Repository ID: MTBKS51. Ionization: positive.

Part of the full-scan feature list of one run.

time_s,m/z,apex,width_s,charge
174,192.146,9.6e1,2,-
176,154.990,3.9e1,4,-
179,284.998,6.3e1,2,-
181,158.008,1.1e2,71,-
181,141.963,1.0e2,7,-
181,130.070,6.7e1,3,-
182,128.958,6.0e1,6,-
182,239.152,4.4e1,3,-
183,298.103,7.3e1,3,-
184,374.077,1.3e2,2,-
184,396.028,9.9e1,4,-
184,114.043,9.6e1,3,-
184,476.977,7.8e1,3,-
184,182.052,7.7e1,3,-
184,914.044,6.4e1,2,-
184,181.062,6.1e1,2,-
184,654.020,5.6e1,2,-
184,196.053,5.5e1,5,-
184,358.103,5.3e1,4,-
184,460.010,4.8e1,4,-
184,1091.050,3.6e1,2,-
184,474.978,1.5e2,4,-
184,477.979,1.3e2,3,1
187,113.968,1.4e2,15,-
188,334.038,1.1e2,3,-
188,379.069,4.6e1,3,-
189,117.093,4.9e1,2,-
189,349.113,4.2e1,2,-
189,363.107,4.0e1,3,-
192,413.142,6.8e1,3,-
192,211.065,3.6e1,2,-
192,191.038,1.3e2,3,-
192,193.054,8.2e1,3,-
192,186.962,6.9e1,16,-
194,130.013,4.6e1,16,-
197,307.171,4.1e1,4,-
197,732.273,3.6e1,3,-
199,393.076,9.6e1,5,-
199,259.128,5.6e1,4,-
199,501.985,3.8e1,4,-
199,737.211,1.2e2,3,1
199,950.033,9.7e1,2,-
199,449.073,9.1e1,3,-
199,401.104,8.0e1,3,-
199,352.092,5.5e1,4,-
200,942.180,1.0e2,3,-
200,503.988,6.3e1,4,-
200,872.089,6.1e1,3,1
200,916.143,4.8e1,3,-
200,500.171,4.8e1,2,-
200,944.171,4.2e1,3,-
200,968.076,4.2e1,3,-
200,494.119,1.8e2,3,1
200,907.266,1.4e2,2,-
200,184.120,1.4e2,3,-
200,753.083,6.9e1,2,-
200,1041.144,5.4e1,2,-
200,367.100,4.7e1,3,-
201,548.038,1.9e2,4,1
201,467.078,1.2e2,3,-
201,185.125,4.8e1,3,-
201,532.071,4.2e1,3,-
202,193.053,5.1e1,3,-
205,440.044,7.8e1,2,-
206,186.960,6.4e1,3,-
206,130.011,4.6e1,11,-
208,903.277,5.3e1,3,-
208,111.023,4.7e1,11,-
210,310.152,4.5e1,4,-
211,457.117,4.8e1,4,-
211,369.121,6.9e1,3,-
212,757.216,6.9e1,4,-
213,757.206,7.4e1,5,-
217,277.172,9.7e1,2,-
220,369.124,8.9e1,4,-
220,154.986,4.2e1,5,-
221,186.962,7.3e1,24,-
223,409.037,6.0e1,3,-
223,434.119,5.4e1,2,-
223,356.122,4.9e1,2,-
224,440.152,1.3e2,3,-
224,422.142,8.8e1,3,-
224,194.072,6.1e1,2,-
224,364.128,1.8e2,2,-
227,128.956,7.6e1,29,-
228,482.057,3.8e1,5,-
229,224.073,1.7e2,4,-
229,673.123,1.6e2,3,-
229,487.056,1.4e2,3,-
229,549.183,1.1e2,3,-
229,1059.239,1.0e2,3,-
229,418.173,8.8e1,2,-
229,829.167,6.4e1,2,-
229,448.050,5.0e1,3,-
229,459.063,4.1e1,2,-
229,425.088,1.8e2,3,1
229,409.113,1.3e2,3,1
229,175.045,1.2e2,3,-
229,414.088,9.0e1,3,2
229,800.701,9.0e1,3,2
